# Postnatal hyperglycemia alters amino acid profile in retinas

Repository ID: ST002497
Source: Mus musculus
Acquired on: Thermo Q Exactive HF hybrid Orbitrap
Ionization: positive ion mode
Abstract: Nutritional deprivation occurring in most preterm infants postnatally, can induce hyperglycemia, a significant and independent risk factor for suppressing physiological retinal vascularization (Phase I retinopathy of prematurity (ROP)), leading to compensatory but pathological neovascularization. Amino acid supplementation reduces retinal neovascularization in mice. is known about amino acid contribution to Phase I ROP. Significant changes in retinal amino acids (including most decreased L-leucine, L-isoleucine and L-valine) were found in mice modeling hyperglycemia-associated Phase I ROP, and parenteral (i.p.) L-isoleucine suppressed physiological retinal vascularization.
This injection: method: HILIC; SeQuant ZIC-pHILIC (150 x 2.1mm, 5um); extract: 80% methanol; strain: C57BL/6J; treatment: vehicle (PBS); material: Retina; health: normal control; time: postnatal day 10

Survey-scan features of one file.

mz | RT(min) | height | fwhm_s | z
738.812 | 24.53 | 2.9e4 | 35 | -
128.927 | 24.55 | 2.0e5 | 20 | -
147.998 | 24.57 | 1.2e5 | 27 | -
926.787 | 24.57 | 3.8e4 | 33 | -
166.975 | 24.57 | 3.1e4 | 25 | -
212.936 | 24.59 | 1.6e5 | 29 | -
380.874 | 24.59 | 1.4e5 | 47 | -
610.866 | 24.59 | 1.1e5 | 44 | -
579.866 | 24.59 | 7.5e4 | 38 | 1
884.795 | 24.59 | 5.9e4 | 33 | 1
212.033 | 24.59 | 5.5e4 | 25 | -
140.972 | 24.59 | 4.7e4 | 101 | -
789.822 | 24.59 | 4.7e4 | 33 | -
508.847 | 24.59 | 4.4e4 | 43 | -
643.839 | 24.59 | 3.6e4 | 36 | -
530.829 | 24.59 | 3.4e4 | 43 | -
274.936 | 24.61 | 3.6e5 | 23 | 1
380.900 | 24.61 | 3.5e5 | 43 | 1
340.882 | 24.61 | 2.9e5 | 44 | -
358.918 | 24.61 | 2.7e5 | 36 | 1
208.938 | 24.61 | 1.7e5 | 29 | -
464.883 | 24.61 | 1.3e5 | 47 | 1
442.901 | 24.61 | 8.9e4 | 47 | -
800.813 | 24.61 | 8.5e4 | 38 | -
424.864 | 24.61 | 8.4e4 | 47 | -
252.928 | 24.61 | 7.8e4 | 47 | -
256.059 | 24.61 | 6.9e4 | 26 | -
104.009 | 24.61 | 6.2e4 | 29 | -
654.830 | 24.61 | 5.1e4 | 42 | -
676.812 | 24.61 | 3.4e4 | 39 | -
811.804 | 24.64 | 3.2e4 | 33 | -
128.928 | 24.84 | 3.9e4 | 9 | -
396.848 | 24.84 | 3.6e4 | 13 | -
648.822 | 24.86 | 3.6e4 | 9 | -
418.856 | 24.86 | 3.4e4 | 11 | -
626.840 | 24.86 | 2.9e4 | 11 | -
290.884 | 24.89 | 1.4e5 | 11 | -
334.874 | 24.89 | 9.1e4 | 11 | -
396.874 | 24.89 | 6.8e4 | 11 | -
542.858 | 24.89 | 6.5e4 | 10 | -
356.856 | 24.89 | 6.1e4 | 11 | -
564.840 | 24.89 | 3.6e4 | 10 | -
480.857 | 24.89 | 3.2e4 | 11 | -
250.892 | 24.91 | 2.8e5 | 11 | -
312.892 | 24.91 | 1.0e5 | 11 | -
228.910 | 24.91 | 4.5e4 | 12 | -
374.892 | 24.91 | 4.3e4 | 13 | -
558.832 | 24.94 | 5.2e4 | 9 | -
290.910 | 24.94 | 3.1e4 | 14 | -
580.814 | 24.94 | 3.0e4 | 7 | -
84.912 | 24.96 | 2.7e5 | 32 | -
306.858 | 24.96 | 8.0e4 | 9 | -
350.848 | 24.96 | 6.3e4 | 9 | -
372.830 | 24.96 | 4.9e4 | 7 | -
412.848 | 24.96 | 4.9e4 | 9 | -
268.864 | 24.96 | 3.4e4 | 9 | -
596.788 | 24.96 | 3.0e4 | 7 | -
474.849 | 24.96 | 3.0e4 | 9 | -
390.866 | 24.96 | 2.9e4 | 9 | -
266.865 | 24.98 | 2.3e5 | 10 | -
122.946 | 24.98 | 1.1e5 | 31 | -
86.909 | 24.98 | 9.9e4 | 30 | -
328.866 | 24.98 | 8.7e4 | 10 | -
322.832 | 24.98 | 6.4e4 | 10 | -
574.806 | 24.98 | 4.9e4 | 9 | -
428.822 | 24.98 | 4.9e4 | 10 | -
366.822 | 24.98 | 4.5e4 | 10 | -
306.884 | 24.98 | 3.7e4 | 12 | -
388.804 | 24.98 | 3.7e4 | 9 | -
200.894 | 25.01 | 3.3e5 | 12 | -
244.884 | 25.01 | 4.7e4 | 12 | -
202.892 | 25.01 | 4.0e4 | 12 | -
282.839 | 25.04 | 1.9e5 | 11 | -
344.840 | 25.04 | 9.0e4 | 11 | -
80.954 | 25.04 | 7.5e4 | 31 | -
590.779 | 25.04 | 4.6e4 | 10 | -
284.837 | 25.04 | 4.0e4 | 11 | -
506.797 | 25.04 | 3.4e4 | 10 | -
406.840 | 25.04 | 3.0e4 | 10 | -
606.753 | 25.06 | 6.5e4 | 10 | -
444.796 | 25.06 | 5.7e4 | 9 | -
338.806 | 25.06 | 4.6e4 | 10 | -
382.796 | 25.06 | 4.4e4 | 11 | -
644.710 | 25.06 | 3.3e4 | 8 | -
544.753 | 25.06 | 3.0e4 | 9 | -
560.727 | 25.11 | 3.3e4 | 25 | -
622.727 | 25.13 | 8.3e4 | 56 | -
660.683 | 25.15 | 4.0e4 | 24 | 1
94.913 | 25.20 | 2.0e5 | 10 | -
94.914 | 25.27 | 2.4e5 | 7 | -
153.958 | 25.27 | 3.5e4 | 62 | -
162.899 | 25.29 | 3.4e5 | 48 | -
360.813 | 25.29 | 1.5e5 | 42 | -
243.980 | 25.32 | 2.0e5 | 49 | 1
322.858 | 25.32 | 1.2e5 | 41 | -
96.945 | 25.32 | 4.8e4 | 14 | -
262.855 | 25.32 | 3.8e4 | 41 | -
172.919 | 25.32 | 3.4e4 | 39 | -
74.108 | 25.32 | 3.2e4 | 10 | -
160.938 | 25.32 | 3.0e4 | 25 | -
